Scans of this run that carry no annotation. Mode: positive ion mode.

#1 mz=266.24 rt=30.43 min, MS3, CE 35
248.1760 (999), 188.1502 (34), 164.0947 (33), 146.0632 (54), 134.0909 (337), 105.0034 (75)

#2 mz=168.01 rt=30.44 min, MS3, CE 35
150.0566 (559), 137.9893 (178), 137.1479 (41), 125.9735 (488), 123.9898 (59), 122.0367 (73), 110.0201 (999)

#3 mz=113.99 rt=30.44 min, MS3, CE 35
95.9508 (999)

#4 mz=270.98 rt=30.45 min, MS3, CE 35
252.9948 (999), 242.8078 (174), 235.2048 (255), 223.1961 (175), 211.0296 (175), 207.3190 (134), 196.9180 (143), 185.2638 (80), 163.1032 (48), 126.9222 (84), 111.0370 (75)

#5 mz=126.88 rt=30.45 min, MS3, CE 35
70.0265 (999)

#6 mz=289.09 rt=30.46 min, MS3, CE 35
270.9931 (999), 253.0535 (70), 242.6948 (228), 241.1677 (127), 233.1061 (224), 229.1394 (297), 225.1613 (159), 223.1002 (269), 216.0883 (70), 214.9627 (96), 210.9726 (73), 203.2807 (72), 187.5343 (87), 160.0499 (66), 151.1733 (181), 144.3290 (63), 128.8761 (126), 126.9308 (255)

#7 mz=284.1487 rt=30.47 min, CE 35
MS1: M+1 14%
266.1493 (999)

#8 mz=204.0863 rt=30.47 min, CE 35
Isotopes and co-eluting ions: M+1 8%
186.0222 (444), 168.0179 (999), 162.0918 (40), 156.0284 (213), 149.9799 (104), 144.9580 (45), 143.9360 (102), 137.9308 (302), 125.9007 (234), 113.8777 (669), 95.9708 (151)

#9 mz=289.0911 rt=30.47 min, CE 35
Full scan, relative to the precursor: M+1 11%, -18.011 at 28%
280.0841 (508), 271.0830 (999), 261.1897 (88), 252.9852 (371), 243.1325 (67), 240.8314 (60), 235.0802 (92), 223.2238 (182), 211.0101 (135), 207.9625 (69), 206.9613 (56), 200.0007 (192), 199.2094 (174), 187.0704 (76), 168.9133 (96), 163.1280 (71), 144.9060 (144), 126.9585 (507)

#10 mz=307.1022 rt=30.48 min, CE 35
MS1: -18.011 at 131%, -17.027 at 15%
298.3026 (240), 289.1967 (999), 278.8930 (66), 271.1280 (287), 263.2039 (44), 260.9175 (242), 253.0270 (66), 247.1261 (50), 228.9417 (113), 224.9415 (95), 216.9243 (53), 216.1583 (77), 211.1769 (75), 205.0378 (44), 202.9588 (90), 181.0522 (73), 144.9807 (370), 126.9736 (49)

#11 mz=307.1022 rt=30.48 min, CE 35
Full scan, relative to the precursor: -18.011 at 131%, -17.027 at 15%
290.1410 (183), 145.9691 (999)

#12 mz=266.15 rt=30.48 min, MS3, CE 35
248.1266 (999), 188.1384 (32), 146.0497 (40), 134.0400 (293), 121.9341 (33), 104.9851 (86)

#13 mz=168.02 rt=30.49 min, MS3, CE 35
149.9851 (887), 139.9176 (79), 137.9838 (488), 127.0850 (63), 126.0602 (708), 121.9277 (100), 110.0332 (999), 108.8919 (52), 97.8241 (67), 69.0363 (36)

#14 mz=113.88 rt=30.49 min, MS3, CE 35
95.9502 (999)

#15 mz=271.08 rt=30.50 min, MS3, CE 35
253.0715 (738), 243.3030 (566), 241.1409 (289), 234.9271 (937), 224.9805 (517), 211.0744 (721), 206.7885 (426), 193.1131 (694), 189.1148 (497), 182.9374 (288), 175.0238 (566), 164.9419 (975), 151.6601 (263), 150.8710 (580), 142.1317 (514), 126.8698 (999), 122.8266 (264), 108.8065 (344)

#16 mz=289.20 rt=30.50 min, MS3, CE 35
280.2100 (365), 271.1845 (999), 261.1965 (479), 260.4417 (246), 252.9414 (445), 245.0200 (149), 243.2917 (214), 241.4031 (160), 235.1118 (132), 230.9025 (259), 227.0457 (472), 225.3037 (126), 217.3833 (207), 215.0235 (375), 214.3017 (190), 189.3450 (798), 162.9380 (125), 148.4657 (197)

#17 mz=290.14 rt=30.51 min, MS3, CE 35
272.2564 (999)

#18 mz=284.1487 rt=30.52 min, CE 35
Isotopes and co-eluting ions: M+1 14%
266.1446 (999)

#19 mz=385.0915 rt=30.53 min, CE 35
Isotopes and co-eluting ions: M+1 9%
367.0202 (999), 357.0405 (52), 349.1125 (299), 343.2612 (114), 331.0954 (95), 324.9490 (417), 295.0515 (679), 276.9603 (392), 265.0275 (66), 258.9426 (148), 246.9830 (112)

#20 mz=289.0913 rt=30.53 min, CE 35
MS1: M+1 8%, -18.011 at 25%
280.1360 (514), 272.2465 (68), 271.0042 (999), 261.1440 (45), 253.0653 (324), 243.8597 (50), 242.9445 (112), 235.0096 (94), 228.8445 (109), 225.0727 (48), 223.1135 (213), 210.8363 (60), 200.0981 (85), 199.1295 (45), 192.9815 (59), 163.0419 (53), 144.8575 (105), 126.9691 (356)

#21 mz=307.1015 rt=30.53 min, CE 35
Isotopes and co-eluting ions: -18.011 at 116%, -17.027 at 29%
290.1039 (42), 289.0586 (999), 276.8007 (161), 271.0543 (474), 247.0504 (73), 242.8721 (58), 241.0950 (38), 235.0214 (63), 229.0967 (181), 223.1127 (84), 217.0176 (96), 211.0468 (36), 181.1201 (108), 144.9254 (340), 126.9168 (61)

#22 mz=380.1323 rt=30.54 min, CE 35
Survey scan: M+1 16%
362.2016 (999), 320.1331 (30), 290.1196 (40), 236.0727 (186)

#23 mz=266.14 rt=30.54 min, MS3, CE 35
248.1486 (999), 230.1919 (39), 188.1607 (40), 164.0626 (31), 146.1145 (52), 134.0994 (330), 122.0393 (41), 104.9735 (92)

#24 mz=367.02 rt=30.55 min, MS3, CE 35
349.0521 (999), 336.7246 (56), 331.2993 (87), 325.0053 (43), 318.9125 (175), 313.2966 (31), 283.1057 (34), 276.9652 (67), 265.2245 (55), 259.2991 (36)

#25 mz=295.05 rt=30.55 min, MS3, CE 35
277.0105 (999), 264.8502 (81), 209.5985 (100), 162.6206 (61)

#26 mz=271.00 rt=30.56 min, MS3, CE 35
262.2262 (290), 253.1467 (468), 242.9804 (181), 235.1283 (640), 225.3246 (427), 222.9247 (649), 221.3921 (92), 216.9925 (85), 211.4346 (181), 207.1416 (308), 205.3813 (288), 197.0934 (242), 193.0115 (358), 181.1738 (999), 163.1415 (327), 152.8672 (441), 127.0152 (435), 110.9128 (174)

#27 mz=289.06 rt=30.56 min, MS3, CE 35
271.1694 (999), 260.8959 (585), 252.9322 (62), 246.7854 (66), 245.3192 (151), 243.2834 (135), 240.9277 (233), 235.0631 (217), 233.2695 (125), 228.9730 (439), 216.9018 (87), 210.9898 (333), 209.9234 (140), 201.1474 (194), 175.1861 (57), 173.0703 (117), 129.9319 (66), 127.0214 (57)

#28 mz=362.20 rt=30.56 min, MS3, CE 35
344.2081 (214), 334.2354 (164), 320.2292 (239), 319.2296 (31), 316.1307 (39), 302.2410 (169), 300.1823 (32), 292.3275 (55), 274.1824 (42), 268.1262 (50), 262.2218 (156), 246.1226 (71), 242.2217 (31), 238.1196 (35), 236.1451 (999), 204.2253 (50)

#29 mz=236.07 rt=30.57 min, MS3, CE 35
218.2568 (55), 207.9196 (70), 177.1718 (45), 176.0584 (999), 161.5658 (47), 148.1438 (40), 145.9990 (161), 120.0655 (374)

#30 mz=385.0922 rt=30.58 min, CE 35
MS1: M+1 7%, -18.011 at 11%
375.6996 (134), 366.9751 (999), 357.1373 (41), 349.0407 (393), 337.0087 (54), 331.1326 (33), 324.9226 (558), 318.8559 (34), 306.9609 (76), 294.9996 (734), 276.9779 (307), 265.0139 (40), 259.0401 (124)

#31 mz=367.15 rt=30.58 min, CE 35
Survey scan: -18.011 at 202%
350.1845 (292), 349.1487 (999), 331.2506 (238), 313.1810 (34), 300.9073 (53), 276.9788 (59), 276.1818 (51), 271.2114 (65), 247.1566 (225), 229.0573 (104), 205.0260 (735), 188.1803 (210)

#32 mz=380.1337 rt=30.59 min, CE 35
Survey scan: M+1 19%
362.1075 (999), 290.0818 (166), 236.0257 (177)

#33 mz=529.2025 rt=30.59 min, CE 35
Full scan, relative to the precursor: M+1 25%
512.3461 (999), 511.7437 (127), 494.3054 (152), 368.1479 (143), 367.2078 (104), 350.2662 (160), 349.1843 (74), 230.0384 (48), 229.1328 (65), 206.1375 (33), 204.9787 (60)

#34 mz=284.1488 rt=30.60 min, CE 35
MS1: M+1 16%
267.1455 (999)

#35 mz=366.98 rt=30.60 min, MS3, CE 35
349.0987 (999), 336.7526 (60), 331.1118 (129), 320.1411 (55), 318.6475 (57), 307.0036 (54), 301.0816 (37), 284.2051 (31), 282.8529 (33), 277.1502 (184)

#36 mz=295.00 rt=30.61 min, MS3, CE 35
277.0822 (999), 265.1919 (122), 262.8120 (218), 234.8703 (370)

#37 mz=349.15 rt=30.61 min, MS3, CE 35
332.2282 (147), 331.1911 (999), 313.1464 (57), 303.8312 (31), 303.2047 (129), 301.0844 (104), 295.2931 (38), 271.1865 (83), 267.1138 (42), 229.0659 (125), 204.8198 (70), 202.0227 (94), 188.1827 (55), 159.1606 (51)

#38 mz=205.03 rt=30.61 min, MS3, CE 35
188.1385 (999)

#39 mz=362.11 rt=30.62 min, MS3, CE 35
344.2284 (231), 334.3122 (34), 326.2521 (69), 320.2003 (231), 319.4355 (55), 316.1769 (38), 314.4070 (31), 302.1497 (237), 300.8781 (32), 292.1815 (37), 275.9556 (37), 274.1908 (62), 261.9782 (205), 260.0975 (52), 256.2426 (65), 246.1458 (47), 236.1648 (999), 204.1621 (152)

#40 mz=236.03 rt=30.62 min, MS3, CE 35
218.2968 (68), 176.0300 (999), 164.0542 (43), 161.1216 (30), 147.9818 (115), 119.9809 (116), 108.9248 (44)

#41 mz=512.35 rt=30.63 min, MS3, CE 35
494.5248 (868), 476.1946 (283), 446.2885 (65), 439.3525 (69), 434.2350 (77), 432.2527 (137), 350.0081 (999), 331.9998 (105), 314.3342 (154), 302.8553 (61), 297.2556 (122), 258.0914 (58), 229.9364 (290), 172.1700 (50)

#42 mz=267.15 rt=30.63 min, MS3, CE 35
249.1386 (999), 231.0611 (38), 189.0977 (32), 147.0351 (30), 135.0716 (226), 134.0343 (141), 123.0636 (35), 106.0168 (52)

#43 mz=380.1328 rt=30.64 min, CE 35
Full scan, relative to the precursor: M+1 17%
362.1266 (999), 290.1772 (46), 236.0827 (201)

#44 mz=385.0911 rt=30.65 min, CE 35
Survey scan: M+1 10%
376.2193 (46), 366.9882 (999), 349.0696 (489), 337.1418 (43), 324.9849 (594), 307.0181 (50), 301.0044 (58), 294.9437 (866), 277.0084 (348), 265.0001 (52), 259.0388 (114), 223.0515 (32)

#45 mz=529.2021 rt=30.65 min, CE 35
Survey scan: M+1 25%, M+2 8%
512.3287 (999), 511.6204 (60), 494.3809 (113), 488.4883 (39), 486.4662 (35), 410.4508 (51), 368.1090 (190), 351.2202 (43), 350.1561 (139), 229.0256 (49), 206.0865 (53), 188.1252 (92)

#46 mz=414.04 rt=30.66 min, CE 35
401.9746 (299), 395.9947 (433), 368.0729 (130), 324.1057 (999), 318.2091 (39), 293.9830 (102), 292.2077 (37), 235.2190 (56), 233.9733 (61), 216.1917 (168)

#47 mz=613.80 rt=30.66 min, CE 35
601.4061 (507), 596.2516 (357), 595.3854 (999), 594.2354 (97), 577.1210 (173), 567.2059 (105), 554.3350 (90), 548.2551 (115), 541.4147 (94), 523.8584 (270), 523.2421 (121), 506.5742 (84), 494.4949 (245), 487.1786 (115), 469.2169 (81), 452.1628 (153), 434.0284 (116), 367.3557 (84)

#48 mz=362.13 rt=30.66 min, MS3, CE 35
344.1505 (130), 334.1917 (171), 320.1140 (258), 302.2290 (118), 292.0606 (38), 284.3224 (30), 274.2578 (45), 268.1886 (32), 262.1985 (130), 246.0840 (31), 236.1237 (999)

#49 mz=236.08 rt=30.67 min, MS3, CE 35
218.0287 (146), 176.0432 (999), 147.8904 (117), 119.9942 (143)

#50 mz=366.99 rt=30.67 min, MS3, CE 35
361.2889 (40), 349.1073 (999), 348.3118 (183), 337.1058 (245), 330.8685 (149), 306.9933 (362), 301.1891 (122), 277.0313 (226)

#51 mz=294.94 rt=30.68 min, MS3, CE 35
277.0456 (999), 265.1335 (623), 258.8943 (227), 251.4812 (45)

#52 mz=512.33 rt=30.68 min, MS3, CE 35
495.3821 (309), 494.2106 (478), 480.4234 (490), 476.5141 (57), 446.3064 (132), 350.2306 (999), 349.1130 (866), 332.2620 (353), 292.4224 (108), 277.1059 (63), 272.1774 (190), 229.9361 (196), 229.0639 (123), 183.0872 (108)

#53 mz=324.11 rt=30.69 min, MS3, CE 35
315.0528 (52), 306.0462 (416), 294.3223 (32), 288.0971 (999), 270.0462 (388), 251.9562 (123), 240.0967 (130), 233.9632 (507), 227.7314 (66), 205.6195 (48), 204.0083 (30), 185.7471 (147)

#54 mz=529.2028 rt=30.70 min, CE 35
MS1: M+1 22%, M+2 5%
511.2986 (999), 493.2652 (109), 367.1200 (125), 349.2571 (141), 229.1081 (55)

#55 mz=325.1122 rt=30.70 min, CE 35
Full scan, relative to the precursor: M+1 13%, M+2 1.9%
309.1881 (117), 308.1774 (359), 289.9002 (999), 280.1082 (60), 271.9154 (291), 269.2899 (483), 268.3242 (125), 264.1461 (55), 254.1920 (67), 236.1162 (63), 224.1700 (31), 213.1728 (39), 210.8786 (183), 164.0143 (99)

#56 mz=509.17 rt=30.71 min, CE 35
499.4539 (326), 491.1793 (999), 490.3024 (207), 482.0346 (112), 481.4034 (165), 473.2978 (231), 463.2251 (233), 389.2020 (265), 379.2991 (161), 371.2037 (218), 350.2648 (120), 347.2245 (777), 329.1307 (557), 311.2515 (359), 292.1027 (235), 283.2012 (127), 204.9987 (127), 187.9968 (163)

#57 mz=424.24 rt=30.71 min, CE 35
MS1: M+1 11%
407.2217 (73), 406.2776 (326), 376.2583 (42), 370.3283 (42), 334.1022 (42), 305.3209 (82), 304.2805 (456), 263.2708 (166), 262.1924 (999)

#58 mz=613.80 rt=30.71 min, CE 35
604.6945 (82), 602.1793 (250), 600.8845 (45), 596.3716 (220), 595.3734 (999), 584.3442 (81), 578.4415 (135), 577.2345 (134), 572.0455 (42), 568.7307 (127), 519.3866 (36), 491.1797 (42), 452.3629 (152), 451.2305 (194), 434.4514 (86), 414.7230 (58), 362.1664 (69), 289.9674 (56)

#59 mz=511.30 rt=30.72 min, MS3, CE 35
493.3120 (342), 438.0864 (93), 391.3046 (35), 349.2454 (999), 332.3269 (36), 331.3989 (40), 296.1757 (30), 271.1532 (40), 229.2362 (258)

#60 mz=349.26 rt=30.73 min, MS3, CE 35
332.2518 (999), 331.1625 (864), 303.5232 (58), 276.4543 (159), 261.1656 (75), 258.2347 (61), 245.1324 (32), 229.1311 (496), 219.0540 (32), 192.3234 (78), 156.0592 (118)

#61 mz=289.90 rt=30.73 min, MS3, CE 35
272.1090 (999), 211.8293 (205), 176.8046 (480)

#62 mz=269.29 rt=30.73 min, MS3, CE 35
253.2946 (71), 214.2967 (115), 213.1356 (999), 212.3188 (517)

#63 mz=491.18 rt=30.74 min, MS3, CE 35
473.4035 (962), 463.3064 (337), 455.3795 (830), 442.7771 (145), 437.3576 (778), 425.3282 (999), 420.9677 (145), 411.5337 (195), 401.4444 (262), 379.2391 (254), 370.9492 (154), 346.3074 (162), 329.1173 (536), 316.2264 (430), 311.1747 (488), 303.4087 (204), 222.9845 (360), 154.1715 (237)

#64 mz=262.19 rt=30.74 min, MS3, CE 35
244.2007 (60), 234.6556 (64), 232.2980 (47), 227.4337 (65), 221.1782 (30), 217.2233 (999), 216.0827 (37), 191.0359 (65), 190.1547 (437), 176.8974 (159), 175.2525 (80), 174.1702 (39), 151.2452 (99), 148.9400 (90), 134.0082 (126)

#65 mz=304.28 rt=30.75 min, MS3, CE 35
277.3474 (51), 276.2213 (999), 258.6472 (61), 222.0565 (56), 217.2055 (99), 203.2368 (36), 190.1009 (268)

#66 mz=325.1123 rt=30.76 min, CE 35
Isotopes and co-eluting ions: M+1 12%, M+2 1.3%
307.0736 (144), 288.8889 (999), 271.0352 (233), 269.2371 (128), 268.1487 (254), 258.7342 (170), 252.9058 (94), 216.9112 (32), 162.7941 (111), 144.8558 (60), 127.0043 (34)

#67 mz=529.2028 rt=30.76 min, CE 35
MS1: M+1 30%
511.2830 (999), 493.2391 (88), 367.2256 (91), 349.2255 (92), 229.0641 (102)

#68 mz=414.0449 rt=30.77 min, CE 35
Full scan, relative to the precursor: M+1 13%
405.1682 (61), 396.2730 (99), 324.0430 (999), 294.0383 (137), 236.0893 (38)

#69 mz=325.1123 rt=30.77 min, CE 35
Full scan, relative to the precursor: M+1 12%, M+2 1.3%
316.8642 (38), 308.2061 (208), 289.8398 (999), 271.8148 (99), 269.2131 (311), 268.1416 (69), 254.2054 (156), 242.2101 (31), 236.0966 (89), 218.0665 (40), 211.2045 (198), 200.0640 (35), 164.0316 (87), 122.0345 (42), 120.0274 (33)

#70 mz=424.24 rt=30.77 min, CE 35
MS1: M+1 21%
406.4542 (70), 304.2325 (250), 263.3210 (36), 262.2537 (999), 217.1283 (45)

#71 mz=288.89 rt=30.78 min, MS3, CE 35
271.1310 (999), 252.9803 (905), 251.9885 (136), 243.1262 (396), 225.1674 (190), 222.9982 (389), 211.0636 (305), 207.1381 (73), 187.4346 (143), 153.1693 (101), 135.0986 (172)

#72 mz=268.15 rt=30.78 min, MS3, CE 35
252.0896 (46), 212.1375 (999), 184.2498 (31)

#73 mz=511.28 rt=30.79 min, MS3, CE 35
494.3859 (43), 493.2402 (353), 349.1780 (999), 332.2706 (40), 331.1603 (106), 271.2113 (98), 254.3701 (31), 229.1789 (250), 202.0576 (31)

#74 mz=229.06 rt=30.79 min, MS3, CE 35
212.1848 (113), 185.0725 (54), 184.3493 (58), 183.0041 (388), 168.0234 (150), 156.0948 (999), 143.8869 (77)

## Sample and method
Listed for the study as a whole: food metagenome, blank sample
Instrument: LTQ-FT (Thermo Fisher Scientific)
Run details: organism: food metagenome; food: Honey
Dataset: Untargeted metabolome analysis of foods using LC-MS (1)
